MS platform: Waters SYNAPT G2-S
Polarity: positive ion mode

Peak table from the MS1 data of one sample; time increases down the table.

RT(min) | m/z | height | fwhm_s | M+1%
9.76 | 309.204 | 3.0e2 | 18 | -
9.76 | 95.078 | 2.6e2 | 13 | -
9.76 | 288.287 | 2.6e2 | 7 | -
9.76 | 349.133 | 2.6e2 | 7 | -
9.76 | 414.275 | 1.9e2 | 12 | -
9.78 | 173.128 | 4.2e2 | 10 | -
9.78 | 151.105 | 4.0e2 | 5 | -
9.78 | 253.141 | 3.4e2 | 11 | -
9.78 | 207.133 | 2.9e2 | 24 | -
9.78 | 301.069 | 2.7e2 | 6 | -
9.78 | 91.047 | 2.5e2 | 8 | -
9.78 | 277.176 | 2.3e2 | 32 | -
9.78 | 207.170 | 2.3e2 | 37 | -
9.79 | 183.108 | 4.6e2 | 48 | -
9.79 | 243.882 | 4.0e2 | 24 | -
9.79 | 236.165 | 3.9e2 | 34 | -
9.79 | 174.123 | 1.8e2 | 32 | -
9.79 | 233.149 | 1.5e2 | 6 | -
9.81 | 125.980 | 4.5e2 | 10 | -
9.81 | 138.963 | 2.2e2 | 12 | -
9.81 | 209.151 | 2.2e2 | 19 | -
9.81 | 205.117 | 2.0e2 | 13 | -
9.81 | 282.221 | 1.2e2 | 13 | -
9.83 | 343.190 | 4.9e2 | 6 | -
9.83 | 172.971 | 1.9e2 | 12 | -
9.83 | 112.960 | 1.8e2 | 15 | -
9.89 | 172.128 | 2.9e2 | 53 | -
9.89 | 170.090 | 2.8e2 | 11 | -
9.89 | 309.185 | 2.6e2 | 12 | -
9.89 | 313.166 | 1.5e2 | 28 | -
9.89 | 457.282 | 1.3e2 | 12 | -
9.90 | 312.327 | 5.0e2 | 38 | -
9.90 | 343.175 | 4.8e2 | 6 | -
9.90 | 182.130 | 2.2e2 | 14 | -
9.90 | 219.052 | 2.1e2 | 17 | -
9.90 | 195.116 | 2.0e2 | 16 | -
9.92 | 209.111 | 5.0e2 | 6 | -
9.92 | 219.097 | 1.8e2 | 16 | -
9.94 | 200.234 | 4.7e2 | 7 | -
9.94 | 231.171 | 4.1e2 | 7 | -
9.94 | 327.202 | 3.1e2 | 6 | -
9.94 | 232.886 | 2.9e2 | 8 | -
9.94 | 221.185 | 2.8e2 | 4 | -
9.94 | 233.113 | 2.7e2 | 13 | -
9.94 | 145.948 | 1.3e2 | 23 | -
9.96 | 397.171 | 3.3e2 | 18 | -
9.96 | 281.172 | 3.3e2 | 10 | -
9.98 | 251.126 | 3.3e2 | 16 | -
9.98 | 657.331 | 2.8e2 | 12 | -
9.98 | 213.106 | 2.8e2 | 31 | -
9.98 | 249.144 | 2.7e2 | 52 | -
9.98 | 317.049 | 2.7e2 | 26 | -
9.98 | 248.234 | 2.6e2 | 27 | -
9.98 | 193.118 | 2.5e2 | 6 | -
9.98 | 114.964 | 2.3e2 | 28 | -
9.98 | 101.958 | 2.3e2 | 35 | -
9.98 | 222.124 | 2.0e2 | 28 | -
9.98 | 145.029 | 2.0e2 | 39 | -
9.98 | 155.101 | 1.8e2 | 9 | -
9.98 | 123.075 | 1.8e2 | 21 | -
9.98 | 91.048 | 1.7e2 | 9 | -
10.01 | 341.199 | 2.9e2 | 9 | -
10.01 | 453.215 | 1.8e2 | 8 | -
10.01 | 148.080 | 1.4e2 | 18 | -
10.01 | 135.986 | 1.3e2 | 12 | -
10.02 | 145.095 | 3.4e2 | 22 | -
10.02 | 138.966 | 3.4e2 | 12 | -
10.02 | 413.276 | 3.3e2 | 12 | -
10.02 | 247.169 | 2.4e2 | 10 | -
10.02 | 247.127 | 2.2e2 | 13 | -
10.02 | 139.107 | 1.9e2 | 12 | -
10.05 | 345.204 | 4.0e2 | 11 | -
10.05 | 91.498 | 1.5e2 | 21 | -
10.05 | 117.064 | 1.3e2 | 15 | -
10.11 | 291.157 | 3.5e2 | 20 | -
10.11 | 115.972 | 3.2e2 | 18 | -
10.11 | 453.220 | 3.1e2 | 13 | -
10.11 | 133.095 | 2.8e2 | 13 | -
10.14 | 192.142 | 4.5e2 | 10 | -
10.14 | 219.136 | 4.4e2 | 14 | -
10.14 | 229.118 | 2.6e2 | 7 | -
10.14 | 131.079 | 2.4e2 | 15 | -
10.14 | 217.115 | 2.4e2 | 12 | -
10.14 | 135.074 | 2.4e2 | 29 | -
10.14 | 240.091 | 1.8e2 | 11 | -
10.14 | 327.178 | 1.3e2 | 21 | -
10.17 | 237.144 | 4.4e2 | 14 | -
10.17 | 219.132 | 4.3e2 | 15 | -
10.17 | 275.159 | 3.6e2 | 13 | -
10.20 | 453.243 | 4.1e2 | 4 | -
10.20 | 140.983 | 3.1e2 | 17 | -
10.20 | 125.957 | 2.3e2 | 24 | -
10.20 | 157.094 | 1.9e2 | 13 | -
10.20 | 192.134 | 1.7e2 | 21 | -
10.20 | 93.967 | 1.4e2 | 7 | -
10.22 | 343.212 | 4.3e2 | 11 | -
10.22 | 271.262 | 3.1e2 | 31 | -
10.22 | 232.888 | 3.0e2 | 23 | -
10.22 | 267.196 | 2.5e2 | 14 | -
10.22 | 315.174 | 2.4e2 | 11 | -
10.22 | 112.949 | 2.3e2 | 20 | -
10.24 | 279.156 | 3.2e2 | 34 | -
10.24 | 397.274 | 3.1e2 | 7 | -
10.24 | 352.253 | 2.8e2 | 27 | -
10.24 | 216.124 | 2.0e2 | 33 | -
10.26 | 137.089 | 2.4e2 | 12 | -
10.26 | 203.102 | 2.4e2 | 17 | -
10.26 | 323.185 | 2.1e2 | 20 | -
10.30 | 94.958 | 4.3e2 | 10 | -
10.30 | 235.167 | 4.2e2 | 33 | -
10.30 | 179.101 | 3.6e2 | 10 | -
10.30 | 158.090 | 2.7e2 | 8 | -
10.30 | 429.246 | 2.3e2 | 11 | -
10.30 | 268.263 | 2.2e2 | 11 | -
10.30 | 358.174 | 2.0e2 | 17 | -
10.30 | 83.079 | 1.8e2 | 22 | -
10.30 | 311.165 | 1.7e2 | 13 | -
10.32 | 99.958 | 3.9e2 | 10 | -
10.32 | 91.047 | 3.2e2 | 13 | -
10.32 | 173.091 | 3.0e2 | 25 | -
10.32 | 223.165 | 2.8e2 | 28 | -
10.32 | 112.961 | 2.4e2 | 30 | -
10.35 | 243.082 | 3.7e2 | 7 | -
10.35 | 219.134 | 3.2e2 | 24 | -
10.35 | 127.972 | 3.2e2 | 51 | -
10.35 | 325.217 | 2.4e2 | 12 | -
10.35 | 88.994 | 2.2e2 | 13 | -
10.35 | 285.296 | 2.1e2 | 26 | -
10.35 | 189.086 | 2.0e2 | 25 | -
10.38 | 231.171 | 4.4e2 | 7 | -
10.38 | 323.160 | 2.2e2 | 14 | -
10.38 | 77.031 | 2.0e2 | 20 | -
10.38 | 507.269 | 1.3e2 | 11 | -
10.40 | 161.090 | 5.0e2 | 27 | -
10.40 | 381.180 | 4.3e2 | 8 | -
10.40 | 112.950 | 3.4e2 | 8 | -
10.40 | 171.114 | 2.7e2 | 18 | -
10.40 | 219.052 | 2.6e2 | 22 | -
10.43 | 111.961 | 3.2e2 | 48 | -
10.43 | 191.100 | 3.1e2 | 49 | -
10.43 | 142.982 | 2.9e2 | 17 | -
10.43 | 265.176 | 2.8e2 | 34 | -
10.43 | 197.911 | 2.8e2 | 31 | -
10.43 | 124.949 | 2.4e2 | 18 | -
10.43 | 191.173 | 1.9e2 | 9 | -
10.43 | 235.128 | 1.6e2 | 24 | -
10.47 | 218.152 | 4.5e2 | 19 | -
10.47 | 213.104 | 4.1e2 | 23 | -
10.47 | 105.063 | 3.8e2 | 30 | -
10.47 | 181.104 | 2.8e2 | 11 | -
10.47 | 142.958 | 1.4e2 | 8 | -
10.51 | 277.177 | 3.9e2 | 19 | -
10.51 | 267.191 | 2.9e2 | 13 | -
10.51 | 645.418 | 2.8e2 | 7 | -
10.51 | 207.170 | 2.7e2 | 19 | -
10.51 | 331.213 | 2.2e2 | 18 | -
10.51 | 174.123 | 2.1e2 | 13 | -
10.51 | 367.214 | 2.0e2 | 18 | -
10.54 | 345.204 | 3.8e2 | 23 | -
10.54 | 289.218 | 3.5e2 | 11 | -
10.54 | 305.210 | 3.2e2 | 13 | -
10.54 | 159.112 | 2.2e2 | 37 | -
10.54 | 114.957 | 1.7e2 | 16 | -
10.54 | 125.075 | 1.6e2 | 12 | -
10.56 | 101.994 | 5.1e2 | 7 | -
10.56 | 122.957 | 4.8e2 | 14 | -
10.56 | 553.196 | 4.7e2 | 7 | -
10.56 | 278.097 | 4.5e2 | 14 | -
10.56 | 251.161 | 3.1e2 | 29 | -
10.56 | 195.134 | 3.1e2 | 19 | -
10.56 | 315.180 | 2.9e2 | 19 | -
10.56 | 291.195 | 2.6e2 | 7 | -
10.56 | 491.297 | 2.4e2 | 16 | -
10.56 | 193.116 | 2.4e2 | 15 | -
10.56 | 217.119 | 2.1e2 | 24 | -
10.56 | 279.192 | 1.8e2 | 15 | -
10.59 | 293.173 | 3.6e2 | 24 | -
10.59 | 371.189 | 3.3e2 | 29 | -
10.59 | 175.143 | 2.7e2 | 34 | -
10.59 | 379.225 | 2.1e2 | 8 | -
10.59 | 449.162 | 1.6e2 | 19 | -
10.59 | 261.126 | 1.5e2 | 13 | -
10.62 | 507.200 | 4.4e2 | 13 | -
10.62 | 179.059 | 3.7e2 | 16 | -
10.62 | 263.161 | 2.5e2 | 29 | -
10.62 | 81.062 | 1.9e2 | 10 | -
10.62 | 283.078 | 1.6e2 | 13 | -
10.65 | 269.209 | 4.5e2 | 10 | -
10.65 | 351.180 | 3.7e2 | 9 | -
10.65 | 163.034 | 3.6e2 | 10 | -
10.65 | 281.097 | 3.3e2 | 15 | -
10.65 | 147.111 | 3.1e2 | 26 | -
10.65 | 339.346 | 2.8e2 | 20 | -
10.65 | 135.074 | 2.6e2 | 8 | -
10.65 | 333.205 | 2.5e2 | 36 | -
10.65 | 313.906 | 2.3e2 | 26 | -
10.65 | 278.209 | 2.3e2 | 7 | -
10.65 | 225.908 | 2.2e2 | 11 | -
10.65 | 457.281 | 2.0e2 | 12 | -
10.65 | 131.079 | 2.0e2 | 25 | -
10.65 | 327.228 | 1.9e2 | 11 | -
10.65 | 93.967 | 1.8e2 | 7 | -
10.65 | 132.049 | 1.8e2 | 13 | -
10.65 | 524.190 | 1.5e2 | 7 | -
10.67 | 189.161 | 5.0e2 | 9 | -
10.67 | 267.155 | 4.5e2 | 35 | -
10.67 | 213.145 | 4.3e2 | 10 | -
10.67 | 316.322 | 4.2e2 | 15 | -
10.67 | 199.177 | 4.0e2 | 11 | -
10.67 | 313.180 | 3.4e2 | 11 | -
10.67 | 109.962 | 3.2e2 | 19 | -
10.67 | 236.170 | 2.8e2 | 11 | -
10.67 | 337.201 | 1.9e2 | 18 | -
10.67 | 127.949 | 1.9e2 | 13 | -
10.67 | 182.127 | 1.7e2 | 20 | -
10.67 | 227.124 | 1.6e2 | 17 | -
10.72 | 123.110 | 3.3e2 | 8 | -
10.72 | 367.266 | 2.9e2 | 10 | -
10.72 | 279.231 | 2.4e2 | 16 | -
10.72 | 219.172 | 2.3e2 | 18 | -
10.72 | 246.860 | 1.9e2 | 26 | -
10.72 | 145.095 | 1.9e2 | 21 | -
10.74 | 295.191 | 4.3e2 | 23 | -
10.74 | 92.959 | 4.0e2 | 81 | -
10.74 | 175.106 | 2.9e2 | 19 | -
10.74 | 118.079 | 2.4e2 | 25 | -
10.76 | 183.076 | 3.2e2 | 4 | -
10.76 | 179.139 | 3.2e2 | 11 | -
10.76 | 265.174 | 2.9e2 | 13 | -
10.76 | 193.156 | 2.4e2 | 10 | -
10.76 | 101.951 | 2.0e2 | 13 | -
10.76 | 321.242 | 1.2e2 | 9 | -
10.78 | 138.966 | 5.0e2 | 14 | -
10.78 | 161.126 | 3.5e2 | 13 | -
10.78 | 240.093 | 2.1e2 | 13 | -
10.79 | 95.079 | 5.0e2 | 14 | -
10.79 | 174.144 | 4.0e2 | 87 | -
10.79 | 423.205 | 3.2e2 | 11 | -
10.79 | 156.038 | 2.9e2 | 8 | -
10.79 | 158.091 | 2.6e2 | 13 | -
10.79 | 373.192 | 1.9e2 | 13 | -
10.79 | 83.078 | 1.4e2 | 7 | -
10.81 | 153.122 | 3.5e2 | 22 | -
10.81 | 88.995 | 3.3e2 | 14 | -
10.81 | 197.149 | 3.1e2 | 28 | -
10.81 | 270.100 | 3.1e2 | 26 | -
10.81 | 181.154 | 2.8e2 | 9 | -
10.81 | 69.063 | 2.0e2 | 11 | -
10.81 | 359.168 | 1.9e2 | 10 | -
10.81 | 309.206 | 1.9e2 | 6 | -
10.81 | 348.994 | 1.8e2 | 7 | -
10.83 | 143.975 | 5.1e2 | 18 | -
10.83 | 378.174 | 4.7e2 | 10 | -
10.83 | 355.211 | 3.6e2 | 14 | -
10.83 | 231.135 | 3.4e2 | 9 | -
10.83 | 308.208 | 2.7e2 | 8 | -
10.83 | 177.159 | 2.6e2 | 10 | -
10.83 | 230.246 | 2.6e2 | 23 | -
10.83 | 230.889 | 2.4e2 | 25 | -
10.83 | 213.106 | 2.0e2 | 20 | -
10.83 | 299.110 | 1.9e2 | 17 | -
10.86 | 236.164 | 4.8e2 | 34 | -
10.86 | 257.097 | 3.1e2 | 11 | -
10.86 | 173.149 | 3.0e2 | 8 | -
10.86 | 335.130 | 2.5e2 | 15 | -
10.86 | 248.860 | 2.1e2 | 16 | -
10.86 | 769.330 | 2.1e2 | 13 | -
10.86 | 140.955 | 1.9e2 | 16 | -
10.88 | 309.148 | 3.9e2 | 10 | -
10.88 | 237.182 | 3.2e2 | 26 | -
10.88 | 112.960 | 3.0e2 | 8 | -
10.88 | 221.149 | 2.9e2 | 22 | -
10.88 | 81.062 | 2.9e2 | 14 | -
10.88 | 327.197 | 2.8e2 | 44 | -
10.88 | 79.989 | 1.9e2 | 9 | -
10.88 | 335.223 | 1.7e2 | 13 | -
10.93 | 183.108 | 4.5e2 | 30 | -
10.93 | 311.219 | 3.1e2 | 13 | -
10.93 | 273.185 | 3.0e2 | 10 | -
10.93 | 96.965 | 2.5e2 | 14 | -
10.93 | 505.198 | 2.3e2 | 20 | -
10.93 | 99.954 | 2.3e2 | 43 | -
10.93 | 94.959 | 2.1e2 | 9 | -
10.93 | 244.880 | 1.6e2 | 10 | -
10.93 | 150.098 | 1.4e2 | 16 | -
10.97 | 109.094 | 5.1e2 | 22 | -
10.97 | 149.126 | 4.2e2 | 29 | -
10.97 | 109.962 | 3.3e2 | 60 | -
10.97 | 429.249 | 3.2e2 | 38 | -
10.97 | 148.080 | 3.1e2 | 26 | -
10.97 | 197.125 | 3.1e2 | 30 | -
10.97 | 399.169 | 1.8e2 | 12 | -
10.97 | 243.137 | 1.4e2 | 15 | -
11.00 | 237.143 | 4.6e2 | 17 | -
11.00 | 397.239 | 4.2e2 | 13 | -
11.00 | 121.094 | 4.1e2 | 32 | -
11.00 | 453.218 | 3.9e2 | 16 | -
11.00 | 125.980 | 2.7e2 | 36 | -
11.00 | 250.179 | 2.4e2 | 17 | -
11.00 | 177.109 | 1.9e2 | 15 | -
11.00 | 142.978 | 1.9e2 | 19 | -
11.00 | 154.983 | 1.7e2 | 16 | -
11.00 | 138.097 | 1.6e2 | 20 | -
11.00 | 137.003 | 1.4e2 | 19 | -
11.03 | 525.245 | 2.9e2 | 15 | -
11.03 | 251.199 | 2.1e2 | 14 | -
11.03 | 307.136 | 1.8e2 | 15 | -
11.06 | 163.143 | 3.2e2 | 54 | -
11.06 | 457.280 | 2.1e2 | 32 | -
11.06 | 193.118 | 2.0e2 | 19 | -
11.06 | 171.096 | 1.9e2 | 32 | -
11.06 | 373.193 | 1.8e2 | 19 | -
11.09 | 199.145 | 4.0e2 | 20 | -
11.09 | 192.140 | 3.4e2 | 17 | -
11.09 | 241.066 | 3.1e2 | 32 | -
11.09 | 413.266 | 3.0e2 | 15 | -
11.09 | 167.013 | 2.6e2 | 30 | -
11.09 | 281.169 | 2.2e2 | 19 | -
11.15 | 181.104 | 3.7e2 | 24 | -
11.15 | 170.091 | 3.1e2 | 52 | -
11.15 | 323.161 | 2.4e2 | 19 | -
11.15 | 313.905 | 1.9e2 | 33 | -
11.15 | 141.929 | 1.9e2 | 30 | -
11.18 | 107.079 | 3.1e2 | 87 | -
11.18 | 729.339 | 3.1e2 | 8 | -
11.18 | 195.171 | 2.1e2 | 32 | -
11.18 | 259.166 | 2.0e2 | 29 | -
11.18 | 265.175 | 1.9e2 | 19 | -
11.18 | 427.288 | 1.9e2 | 26 | -
11.21 | 175.143 | 2.4e2 | 34 | -
11.21 | 165.122 | 2.0e2 | 16 | -
11.24 | 253.178 | 3.3e2 | 15 | -
11.24 | 125.957 | 2.4e2 | 10 | -
11.24 | 179.101 | 2.3e2 | 22 | -
11.27 | 275.162 | 3.5e2 | 26 | -
11.27 | 177.159 | 2.7e2 | 33 | -
11.31 | 133.095 | 3.3e2 | 68 | -
11.31 | 124.951 | 3.3e2 | 15 | -
11.31 | 112.960 | 2.8e2 | 46 | -
11.31 | 367.266 | 2.5e2 | 19 | -
11.31 | 101.951 | 2.2e2 | 26 | -
11.31 | 228.199 | 2.2e2 | 24 | -
11.31 | 283.077 | 2.0e2 | 13 | -
11.36 | 183.108 | 4.7e2 | 20 | -
11.36 | 400.345 | 4.3e2 | 11 | -
11.36 | 163.033 | 3.9e2 | 12 | -
11.36 | 291.193 | 3.3e2 | 20 | -
11.36 | 309.205 | 2.7e2 | 18 | -
11.36 | 653.317 | 2.1e2 | 11 | -
11.36 | 141.084 | 1.9e2 | 21 | -
11.36 | 132.049 | 1.3e2 | 14 | -
11.39 | 476.176 | 4.2e2 | 17 | -
11.39 | 163.071 | 4.0e2 | 10 | -
11.39 | 137.127 | 2.5e2 | 12 | -
11.41 | 268.097 | 4.9e2 | 4 | -
11.41 | 223.166 | 4.0e2 | 15 | -
11.41 | 115.973 | 3.6e2 | 28 | -
11.41 | 248.860 | 3.6e2 | 37 | -
11.41 | 241.886 | 3.3e2 | 12 | -
11.41 | 233.072 | 3.2e2 | 30 | -
11.43 | 427.287 | 5.0e2 | 11 | -
11.43 | 839.307 | 4.2e2 | 11 | -
11.43 | 146.974 | 4.1e2 | 45 | -
11.43 | 428.381 | 3.6e2 | 13 | -
11.43 | 101.956 | 3.3e2 | 31 | -
11.43 | 281.102 | 2.3e2 | 37 | -
11.46 | 299.222 | 4.6e2 | 12 | -
11.46 | 365.212 | 3.8e2 | 11 | -
11.46 | 159.110 | 2.6e2 | 43 | -
11.46 | 131.078 | 2.0e2 | 8 | -
11.46 | 333.337 | 1.7e2 | 11 | -
11.49 | 414.146 | 2.6e2 | 28 | -
11.49 | 415.137 | 2.2e2 | 8 | -
11.49 | 265.250 | 1.7e2 | 28 | -
11.52 | 451.194 | 4.8e2 | 6 | -
11.52 | 181.153 | 3.2e2 | 14 | -
11.52 | 240.090 | 2.0e2 | 16 | -
11.52 | 283.224 | 2.0e2 | 26 | -
11.57 | 507.230 | 3.7e2 | 26 | -
11.57 | 142.981 | 3.4e2 | 26 | -
11.57 | 213.109 | 2.3e2 | 13 | -
11.57 | 389.201 | 2.1e2 | 16 | -
11.57 | 69.986 | 1.9e2 | 12 | -
11.60 | 783.350 | 4.9e2 | 13 | -
11.60 | 767.376 | 4.8e2 | 6 | -
11.60 | 662.294 | 4.3e2 | 6 | -
11.60 | 305.209 | 3.6e2 | 9 | -
11.60 | 107.079 | 3.5e2 | 26 | -
11.60 | 236.164 | 3.3e2 | 11 | -
11.60 | 213.181 | 3.1e2 | 18 | -
11.60 | 413.266 | 2.1e2 | 15 | -
11.60 | 125.075 | 1.9e2 | 9 | -
11.60 | 111.961 | 1.7e2 | 15 | -
11.60 | 253.140 | 1.6e2 | 26 | -
11.62 | 441.306 | 4.2e2 | 67 | -
11.62 | 253.214 | 3.6e2 | 29 | -
11.62 | 373.190 | 3.3e2 | 20 | -
11.62 | 457.284 | 3.2e2 | 16 | -
11.62 | 314.345 | 2.7e2 | 14 | -
11.62 | 429.247 | 2.2e2 | 18 | -
